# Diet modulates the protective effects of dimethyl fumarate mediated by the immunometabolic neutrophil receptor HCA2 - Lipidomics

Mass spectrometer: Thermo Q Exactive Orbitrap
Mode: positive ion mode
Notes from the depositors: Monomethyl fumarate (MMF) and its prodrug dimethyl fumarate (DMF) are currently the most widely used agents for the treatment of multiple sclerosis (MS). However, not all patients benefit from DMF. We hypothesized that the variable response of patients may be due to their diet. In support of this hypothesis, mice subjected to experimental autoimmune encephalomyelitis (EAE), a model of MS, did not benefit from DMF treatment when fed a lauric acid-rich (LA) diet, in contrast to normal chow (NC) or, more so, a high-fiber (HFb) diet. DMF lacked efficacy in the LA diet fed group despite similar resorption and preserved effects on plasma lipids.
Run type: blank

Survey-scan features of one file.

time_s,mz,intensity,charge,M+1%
883,603.535,2.9e4,-,-
886,806.710,3.2e4,1,43
889,703.550,1.4e5,1,46
889,699.598,3.5e4,-,-
890,567.440,2.2e4,-,-
892,369.352,1.8e5,1,33
892,558.489,8.8e4,1,42
892,579.419,2.5e4,-,-
893,666.568,1.7e5,1,42
893,545.458,3.9e4,1,42
893,704.641,3.4e4,-,-
893,671.524,2.6e4,1,66
895,623.502,6.6e4,-,-
896,813.687,2.9e4,-,-
896,990.264,2.3e4,-,-
897,693.565,4.1e4,-,-
897,506.900,3.4e4,-,-
897,811.604,2.8e4,-,-
898,268.978,4.3e4,-,-
898,265.019,3.9e4,-,-
898,282.140,3.5e4,-,-
898,624.505,3.5e4,-,-
898,411.093,3.1e4,-,-
898,642.875,2.8e4,-,-
898,526.431,2.7e4,-,-
898,424.897,2.3e4,-,-
900,281.141,2.4e5,-,-
900,739.215,2.0e5,-,-
900,299.061,1.9e5,-,-
900,443.140,1.8e5,1,40
900,295.102,1.6e5,-,-
900,740.217,1.5e5,-,-
900,266.999,1.4e5,-,-
900,741.216,1.4e5,1,38
900,325.077,1.3e5,1,18
900,355.160,1.3e5,-,-
900,774.198,1.1e5,-,-
900,355.069,1.1e5,1,26
900,283.030,1.1e5,-,-
900,269.068,1.1e5,-,-
900,281.050,1.1e5,-,-
900,290.014,8.3e4,-,-
900,517.159,8.2e4,-,-
900,429.179,8.0e4,-,-
900,327.056,7.5e4,-,-
900,267.089,6.5e4,-,-
900,787.606,5.2e4,-,-
900,691.511,4.9e4,-,-
900,329.035,4.9e4,-,-
900,285.009,4.8e4,-,-
900,636.908,4.5e4,-,-
900,843.582,4.4e4,-,-
900,778.849,4.3e4,-,-
900,415.126,4.2e4,-,-
900,591.178,4.2e4,-,-
900,842.673,4.2e4,-,-
900,371.100,4.0e4,-,-
900,551.504,4.0e4,-,-
900,385.134,4.0e4,-,-
900,761.590,3.8e4,-,-
900,429.088,3.7e4,-,-
900,847.630,3.7e4,-,-
900,285.100,3.5e4,-,-
900,674.557,3.5e4,-,-
900,300.061,3.5e4,-,-
900,572.554,3.5e4,-,-
900,1019.836,3.4e4,-,-
900,611.103,3.3e4,-,-
900,865.600,3.2e4,-,-
900,793.201,3.1e4,-,-
900,385.178,3.0e4,-,-
900,489.145,2.9e4,-,-
900,344.975,2.7e4,-,-
900,296.102,2.6e4,-,-
900,369.103,2.5e4,-,-
901,633.507,2.5e5,1,43
901,369.121,2.5e5,1,35
901,814.296,2.3e5,1,83
901,800.303,2.1e5,1,81
901,813.297,1.5e5,-,-
901,772.332,1.4e5,-,-
901,893.242,1.0e5,1,72
901,322.077,6.5e4,-,-
901,306.045,5.9e4,-,-
901,777.228,5.6e4,1,63
901,665.196,4.7e4,-,-
901,301.058,3.6e4,-,-
901,503.197,3.6e4,-,-
901,385.043,3.5e4,-,-
901,880.885,3.4e4,-,-
901,913.788,2.6e4,-,-
901,283.138,2.2e4,-,-
903,628.551,1.2e5,1,62
903,892.243,9.8e4,-,-
903,772.368,5.4e4,-,-
903,308.025,3.9e4,-,-
903,311.115,3.7e4,-,-
903,649.478,3.7e4,-,-
903,346.009,2.6e4,-,-
907,605.512,6.2e4,1,45
907,659.523,3.9e4,-,-
908,659.608,3.6e4,-,-
908,660.613,2.8e4,-,-
910,1070.333,3.9e4,1,87
912,815.619,3.4e4,1,60
914,567.477,1.4e5,1,42
914,562.522,1.3e5,1,39
914,583.451,9.0e4,1,35
914,920.765,6.0e4,1,60
914,590.554,2.6e4,1,45
915,762.685,3.4e4,1,57
915,848.633,2.2e4,-,-
917,704.620,7.3e4,1,48
917,664.627,2.8e4,1,54
917,718.570,2.6e4,-,-
918,1368.390,2.6e5,1,133
918,551.446,8.8e4,1,38
918,574.522,3.9e4,1,44
918,567.420,3.8e4,1,41
918,712.610,3.2e4,-,-
920,715.567,2.9e4,1,45
921,602.573,6.2e4,1,40
927,687.496,3.1e5,1,43
927,555.581,2.4e5,1,44
927,451.375,8.3e4,1,35
927,567.438,7.8e4,1,53
927,577.561,4.8e4,-,-
927,936.305,4.0e4,1,74
927,507.405,3.7e4,-,-
927,517.461,3.3e4,-,-
927,537.570,3.0e4,-,-
927,511.376,2.4e4,-,-
928,694.598,2.1e5,1,54
928,487.451,8.7e4,1,36
928,708.588,4.9e4,1,45
928,513.392,4.3e4,-,-
928,501.466,3.8e4,1,45
928,563.467,3.6e4,1,41
928,549.449,2.8e4,-,-
928,879.617,2.7e4,-,-
928,490.426,2.3e4,-,-
930,663.534,5.6e4,1,48
930,707.593,4.6e4,-,-
930,585.428,3.6e4,-,-
930,749.607,3.5e4,-,-
930,795.631,2.6e4,-,-
931,1234.359,1.2e5,-,-
931,660.613,4.9e4,-,-
931,964.787,2.4e4,-,-
932,1235.361,1.6e5,1,86
932,605.511,1.0e5,1,46
932,638.570,2.9e4,-,-
932,598.848,2.7e4,-,-
932,429.087,2.6e4,-,-
932,723.840,2.5e4,-,-
932,549.487,2.4e4,-,-
934,948.283,3.1e5,1,85
934,889.233,1.1e5,1,76
934,873.200,6.2e4,1,65
934,978.798,5.8e4,-,-
934,937.831,4.8e4,-,-
934,791.826,4.6e4,-,-
934,355.069,3.6e4,-,-
934,761.220,3.3e4,-,-
934,744.853,3.3e4,-,-
934,912.811,3.0e4,-,-
934,556.443,2.8e4,-,-
934,948.815,2.7e4,-,-
934,692.918,2.4e4,-,-
935,562.519,2.2e5,1,45
935,947.284,2.1e5,-,-
935,583.448,1.6e5,1,40
935,759.223,6.8e4,-,-
935,679.511,4.8e4,-,-
935,489.429,4.3e4,-,-
935,394.301,3.9e4,-,-
935,991.803,3.6e4,1,98
935,784.583,3.4e4,-,-
935,847.500,3.1e4,-,-
935,1114.775,2.8e4,-,-
935,802.456,2.5e4,-,-
935,545.489,2.2e4,-,-
936,567.474,2.6e5,1,39
936,533.473,4.4e4,-,-
936,720.866,4.3e4,-,-
936,474.939,4.1e4,-,-
936,1124.804,4.1e4,-,-
936,962.831,3.6e4,-,-
936,777.809,2.9e4,-,-
936,588.902,2.7e4,-,-
936,1046.791,2.7e4,-,-
936,1110.789,2.7e4,-,-
936,433.366,2.6e4,-,-
937,709.379,5.9e4,-,-
937,1073.808,3.6e4,-,-
937,624.930,3.0e4,-,-
937,704.799,2.5e4,-,-
939,750.406,2.8e5,1,54
939,726.461,3.3e4,-,-
939,676.864,3.3e4,-,-
939,744.910,3.2e4,-,-
939,870.445,3.0e4,-,-
939,927.802,2.7e4,-,-
939,693.107,2.7e4,-,-
939,768.428,2.7e4,-,-
939,301.141,2.6e4,-,-
939,789.619,2.4e4,-,-
939,503.907,2.3e4,-,-
939,783.575,2.2e4,-,-
940,1608.351,1.8e5,1,94
940,731.578,1.5e5,1,45
940,786.601,9.2e4,-,-
940,760.585,7.0e4,-,-
940,674.555,5.3e4,-,-
940,551.327,4.2e4,1,49
940,722.503,4.1e4,1,64
940,708.510,3.6e4,-,-
940,788.852,3.6e4,-,-
940,721.506,3.6e4,-,-
940,567.417,3.5e4,-,-
940,894.843,3.4e4,-,-
940,543.117,2.9e4,-,-
940,496.420,2.8e4,-,-
940,469.329,2.8e4,-,-
940,639.882,2.7e4,-,-
940,624.238,2.7e4,-,-
940,540.948,2.5e4,-,-
940,603.534,2.5e4,-,-
940,845.798,2.5e4,-,-
940,815.875,2.3e4,-,-
940,528.441,2.3e4,-,-
940,619.528,2.2e4,-,-
940,385.179,2.2e4,-,-
940,861.642,2.2e4,-,-
940,759.613,2.2e4,-,-
941,551.443,2.9e5,1,38
941,1057.914,1.7e5,1,74
941,726.624,8.3e4,1,42
941,773.355,7.7e4,1,42
941,531.467,7.1e4,-,-
941,701.407,6.9e4,1,54
941,811.604,4.3e4,-,-
941,592.469,4.2e4,-,-
941,478.461,4.1e4,-,-
941,810.601,3.9e4,-,-
941,1213.883,3.8e4,-,-
941,951.847,3.3e4,-,-
941,738.648,2.8e4,-,-
941,880.826,2.6e4,-,-
941,815.701,2.4e4,-,-
941,493.459,2.4e4,-,-
941,758.614,2.3e4,-,-
941,429.240,2.2e4,-,-
943,718.567,2.3e4,-,-
943,829.630,2.3e4,-,-
944,913.788,2.3e4,-,-
947,718.656,6.0e4,1,42
947,879.617,3.3e4,-,-
947,763.607,3.3e4,1,44
947,874.662,3.2e4,-,-
947,875.664,2.9e4,-,-
947,631.555,2.7e4,-,-
947,389.974,2.2e4,-,-
948,310.311,6.7e4,1,23
948,309.327,3.8e4,-,-
950,757.577,1.6e5,-,-
950,773.551,6.5e4,1,47
950,794.645,4.2e4,1,58
950,780.654,2.5e4,1,70
956,679.515,2.4e4,-,-
956,674.562,2.2e4,1,54
965,688.622,6.7e4,-,-
966,1442.402,3.2e5,1,127
966,551.443,8.3e4,-,-
966,718.632,6.5e4,1,49
967,671.522,2.2e5,1,43
967,845.495,1.4e5,1,67
967,888.675,9.5e4,-,-
967,666.567,9.3e4,-,-
967,546.488,8.4e4,-,-
967,1145.345,8.3e4,-,-
967,473.399,7.4e4,-,-
967,540.891,6.8e4,-,-
967,740.641,5.9e4,1,49
967,771.611,4.8e4,-,-
967,746.601,4.6e4,-,-
967,760.223,4.4e4,-,-
967,1073.807,4.3e4,-,-
967,991.804,4.3e4,-,-
967,587.865,3.7e4,-,-
967,540.448,3.1e4,-,-
967,648.630,3.1e4,-,-
967,445.120,2.7e4,-,-
967,678.639,2.7e4,-,-
967,656.891,2.4e4,-,-
969,848.358,2.6e5,-,-
969,848.375,2.6e5,-,-
969,369.121,2.5e5,1,25
969,887.317,2.1e5,-,-
969,281.141,1.9e5,-,-
969,848.207,1.9e5,-,-
969,813.234,1.8e5,-,-
969,814.233,1.6e5,-,-
969,875.323,1.6e5,-,-
969,815.233,1.4e5,1,57
969,876.323,1.4e5,1,64
969,443.140,1.3e5,-,-
969,413.267,1.2e5,1,36
969,893.632,1.1e5,-,-
969,295.102,1.1e5,-,-
969,355.069,8.9e4,-,-
969,429.179,8.1e4,-,-
969,355.160,7.7e4,-,-
969,792.670,7.3e4,-,-
969,797.627,7.2e4,1,78
969,801.857,6.7e4,-,-
969,1063.778,6.1e4,-,-
969,515.893,6.0e4,-,-
969,902.819,5.7e4,-,-
969,978.799,5.6e4,-,-
969,266.998,5.2e4,-,-
969,1030.818,5.2e4,-,-
969,283.030,4.5e4,-,-
969,923.818,4.4e4,-,-
969,883.862,4.2e4,-,-
969,880.883,4.1e4,-,-
969,573.851,3.4e4,-,-
969,568.920,3.0e4,-,-
969,422.882,2.8e4,-,-
969,505.864,2.7e4,-,-
970,341.108,2.1e5,1,19
970,874.321,1.7e5,-,-
970,393.298,1.2e5,-,-
970,517.159,7.0e4,-,-
970,281.050,6.0e4,-,-
970,758.867,5.4e4,-,-
970,269.068,5.0e4,-,-
970,322.077,4.9e4,-,-
970,782.570,4.8e4,-,-
970,851.247,4.6e4,-,-
970,1019.836,4.4e4,-,-
970,591.177,4.2e4,-,-
970,761.588,4.0e4,-,-
970,686.201,3.9e4,-,-
970,625.867,3.2e4,-,-
970,626.844,3.0e4,-,-
970,747.080,3.0e4,-,-
971,299.061,1.1e5,-,-
971,745.598,8.4e4,-,-
971,583.880,7.2e4,-,-
971,325.076,6.0e4,-,-
971,576.535,4.0e4,-,-
971,698.256,2.6e4,-,-
971,572.874,2.5e4,-,-
971,472.960,2.4e4,-,-
971,492.884,2.2e4,-,-
973,837.709,7.3e4,1,49
973,759.577,3.5e4,-,-
974,670.634,2.5e4,-,-
974,437.876,2.2e4,-,-
974,519.880,2.2e4,-,-
976,553.460,7.2e4,1,39
976,563.502,4.6e4,-,-
976,569.434,3.7e4,-,-
978,1308.387,9.7e4,1,117
978,635.504,4.7e4,1,40
978,558.547,3.3e4,-,-
980,579.537,1.1e5,1,40
980,674.633,5.3e4,1,47
980,614.575,4.6e4,1,43
981,549.431,1.3e5,1,42
981,544.475,1.0e5,1,38
981,527.449,6.7e4,1,37
981,565.405,5.5e4,1,36
981,471.385,2.9e4,-,-
983,661.541,2.7e5,1,42
983,656.586,1.5e5,1,41
983,677.515,2.8e4,-,-
983,439.380,2.8e4,-,-
984,645.547,6.9e4,-,-
988,503.447,1.8e5,1,35
988,889.685,4.4e4,1,28
988,894.640,4.3e4,1,34
988,721.598,4.3e4,1,47
988,1021.306,4.0e4,-,-
988,726.628,3.4e4,1,50
988,559.510,2.6e4,-,-
988,995.795,2.2e4,-,-
990,447.384,7.5e4,1,32
990,604.568,6.2e4,1,38
990,731.583,5.0e4,1,41
990,1022.307,4.8e4,1,101
990,600.469,2.7e4,-,-
990,712.626,2.3e4,-,-
991,1230.395,2.2e4,1,95
991,962.840,2.2e4,-,-
993,784.671,2.5e4,1,52
997,687.558,3.3e4,1,39
997,646.550,2.9e4,-,-
1000,1516.432,1.6e5,1,148
